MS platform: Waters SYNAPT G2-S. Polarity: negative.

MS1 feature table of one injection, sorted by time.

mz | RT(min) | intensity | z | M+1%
193.034 | 4.15 | 7.7e2 | - | -
350.002 | 4.15 | 4.7e2 | - | -
274.008 | 4.15 | 4.6e2 | - | -
315.177 | 4.15 | 2.6e2 | - | -
266.101 | 4.16 | 2.8e3 | - | -
239.126 | 4.16 | 1.5e3 | - | -
297.095 | 4.16 | 1.2e3 | - | -
307.126 | 4.16 | 7.6e2 | - | -
417.207 | 4.16 | 6.6e2 | - | -
281.100 | 4.16 | 6.2e2 | - | -
491.075 | 4.16 | 5.8e2 | - | -
281.137 | 4.16 | 5.4e2 | - | -
479.076 | 4.16 | 4.8e2 | - | -
519.145 | 4.16 | 3.6e2 | - | -
433.203 | 4.16 | 3.0e2 | - | -
263.126 | 4.18 | 3.7e3 | 1 | 19
305.121 | 4.18 | 1.7e3 | - | -
219.137 | 4.18 | 1.5e3 | - | -
139.075 | 4.18 | 1.4e3 | - | -
199.096 | 4.18 | 1.3e3 | - | -
113.024 | 4.18 | 1.1e3 | - | -
201.127 | 4.18 | 8.4e2 | - | -
331.113 | 4.18 | 7.8e2 | - | -
240.123 | 4.18 | 3.5e2 | - | -
455.143 | 4.20 | 8.9e2 | - | -
218.047 | 4.20 | 8.2e2 | - | -
475.082 | 4.20 | 7.7e2 | - | -
201.112 | 4.20 | 7.6e2 | - | -
511.114 | 4.20 | 6.7e2 | - | -
236.090 | 4.20 | 6.2e2 | - | -
270.060 | 4.20 | 5.2e2 | - | -
299.053 | 4.20 | 5.0e2 | - | -
515.080 | 4.20 | 4.7e2 | 1 | 27
325.091 | 4.20 | 4.6e2 | - | -
246.990 | 4.20 | 3.7e2 | - | -
100.003 | 4.20 | 3.3e2 | - | -
346.984 | 4.20 | 2.5e2 | - | -
200.001 | 4.20 | 2.5e2 | - | -
267.028 | 4.20 | 2.5e2 | - | -
280.970 | 4.20 | 2.4e2 | - | -
